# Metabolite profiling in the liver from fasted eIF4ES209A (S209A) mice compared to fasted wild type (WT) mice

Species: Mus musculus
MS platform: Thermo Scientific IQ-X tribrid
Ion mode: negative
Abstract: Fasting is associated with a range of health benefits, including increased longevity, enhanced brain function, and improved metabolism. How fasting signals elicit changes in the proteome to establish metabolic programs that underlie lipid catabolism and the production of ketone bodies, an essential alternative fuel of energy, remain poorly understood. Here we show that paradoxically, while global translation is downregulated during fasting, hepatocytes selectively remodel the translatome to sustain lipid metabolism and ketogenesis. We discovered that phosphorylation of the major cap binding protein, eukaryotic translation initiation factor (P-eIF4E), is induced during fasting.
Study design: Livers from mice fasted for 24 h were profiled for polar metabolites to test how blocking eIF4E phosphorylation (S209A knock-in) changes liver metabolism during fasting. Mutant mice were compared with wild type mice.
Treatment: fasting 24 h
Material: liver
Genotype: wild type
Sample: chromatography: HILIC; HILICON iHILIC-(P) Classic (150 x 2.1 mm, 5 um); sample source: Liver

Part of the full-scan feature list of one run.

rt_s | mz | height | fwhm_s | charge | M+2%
89 | 736.492 | 2.5e5 | 4 | - | -
89 | 274.121 | 2.4e5 | 4 | - | -
89 | 485.291 | 2.4e5 | 4 | - | -
89 | 740.521 | 2.4e5 | 4 | - | -
89 | 285.207 | 2.2e5 | 6 | - | -
89 | 96.970 | 2.1e5 | 7 | - | -
89 | 225.150 | 2.1e5 | 4 | - | -
89 | 89.024 | 2.0e5 | 6 | - | -
89 | 301.217 | 2.0e5 | 4 | - | -
89 | 269.212 | 2.0e5 | 4 | - | -
89 | 786.507 | 2.0e5 | 4 | - | -
89 | 321.174 | 1.9e5 | 4 | - | -
89 | 455.317 | 1.9e5 | 4 | - | -
89 | 662.331 | 1.8e5 | 6 | - | -
89 | 116.960 | 1.7e5 | 6 | - | -
89 | 485.327 | 1.7e5 | 4 | - | -
89 | 371.244 | 1.7e5 | 4 | - | -
89 | 75.009 | 1.7e5 | 6 | - | -
89 | 115.004 | 1.6e5 | 4 | - | -
89 | 183.139 | 1.6e5 | 4 | - | -
89 | 165.041 | 1.6e5 | 4 | - | -
89 | 100.986 | 1.5e5 | 4 | - | -
89 | 469.296 | 1.5e5 | 4 | - | -
89 | 335.223 | 1.4e5 | 6 | - | -
89 | 455.280 | 1.2e5 | 4 | - | -
89 | 337.238 | 1.2e5 | 4 | - | -
89 | 251.202 | 1.1e5 | 6 | - | -
89 | 333.207 | 9.9e4 | 7 | - | -
89 | 117.019 | 9.6e4 | 9 | - | -
89 | 327.218 | 9.6e4 | 9 | - | -
89 | 283.191 | 9.3e4 | 6 | - | -
89 | 355.249 | 9.2e4 | 7 | - | -
89 | 293.176 | 9.2e4 | 4 | - | -
89 | 353.233 | 8.9e4 | 23 | - | -
89 | 387.239 | 8.8e4 | 4 | - | -
89 | 251.129 | 8.4e4 | 6 | - | -
89 | 195.139 | 8.1e4 | 6 | - | -
89 | 369.228 | 8.1e4 | 7 | - | -
89 | 122.025 | 8.1e4 | 6 | - | -
89 | 76.970 | 8.1e4 | 7 | - | -
89 | 351.218 | 7.7e4 | 9 | - | -
89 | 285.171 | 7.2e4 | 6 | - | -
89 | 309.171 | 7.2e4 | 13 | - | -
89 | 319.191 | 7.2e4 | 4 | - | -
89 | 331.192 | 6.9e4 | 7 | - | -
89 | 516.272 | 6.5e4 | 6 | - | -
89 | 325.202 | 5.8e4 | 7 | - | -
89 | 520.271 | 5.7e4 | 10 | - | -
89 | 269.176 | 5.5e4 | 13 | - | -
89 | 105.019 | 5.1e4 | 10 | - | -
89 | 269.139 | 4.9e4 | 16 | - | -
89 | 299.186 | 4.4e4 | 15 | - | -
89 | 145.062 | 3.8e4 | 10 | - | -
90 | 297.243 | 2.3e5 | 7 | - | -
90 | 243.103 | 2.2e5 | 4 | - | -
90 | 199.134 | 2.2e5 | 7 | - | -
90 | 894.584 | 2.0e5 | 7 | - | -
90 | 341.233 | 1.6e5 | 7 | - | -
90 | 285.222 | 1.5e5 | 7 | - | -
90 | 93.001 | 1.3e5 | 13 | - | -
90 | 554.316 | 1.2e5 | 9 | - | -
90 | 258.117 | 1.2e5 | 6 | - | -
90 | 167.108 | 1.0e5 | 6 | - | -
90 | 237.150 | 1.0e5 | 7 | - | -
90 | 156.116 | 1.0e5 | 6 | - | -
90 | 227.129 | 1.0e5 | 7 | - | -
90 | 389.218 | 9.8e4 | 6 | - | -
90 | 323.223 | 9.5e4 | 6 | - | -
90 | 88.988 | 9.3e4 | 10 | - | -
90 | 642.362 | 9.1e4 | 6 | - | -
90 | 280.059 | 8.9e4 | 7 | - | -
90 | 313.078 | 8.3e4 | 6 | - | -
90 | 441.301 | 7.5e4 | 6 | - | -
90 | 241.144 | 6.7e4 | 9 | - | -
90 | 295.228 | 6.1e4 | 6 | - | -
90 | 235.170 | 5.4e4 | 15 | - | -
90 | 116.035 | 5.3e4 | 9 | - | -
90 | 362.172 | 5.3e4 | 6 | - | -
90 | 241.217 | 5.2e4 | 6 | - | -
90 | 135.030 | 4.6e4 | 9 | - | -
90 | 167.058 | 4.2e4 | 16 | - | -
92 | 201.113 | 2.0e5 | 7 | - | -
92 | 239.060 | 1.5e5 | 9 | - | -
92 | 349.238 | 1.5e5 | 7 | - | -
92 | 890.555 | 1.3e5 | 12 | 1 | -
92 | 631.348 | 1.1e5 | 12 | - | -
92 | 156.103 | 1.1e5 | 6 | - | -
92 | 223.028 | 9.3e4 | 6 | - | -
92 | 96.284 | 7.6e4 | 12 | - | -
92 | 471.275 | 5.3e4 | 6 | - | -
92 | 96.396 | 4.1e4 | 10 | - | -
92 | 219.175 | 3.2e4 | 10 | - | -
92 | 168.050 | 2.2e4 | 12 | - | -
93 | 311.223 | 2.4e5 | 9 | - | -
93 | 409.236 | 2.3e5 | 9 | 1 | -
93 | 141.092 | 2.1e5 | 7 | - | -
93 | 804.554 | 1.9e5 | 9 | 1 | 20
93 | 864.539 | 1.6e5 | 12 | 1 | -
93 | 229.126 | 1.4e5 | 7 | - | -
93 | 780.555 | 1.0e5 | 10 | 1 | -
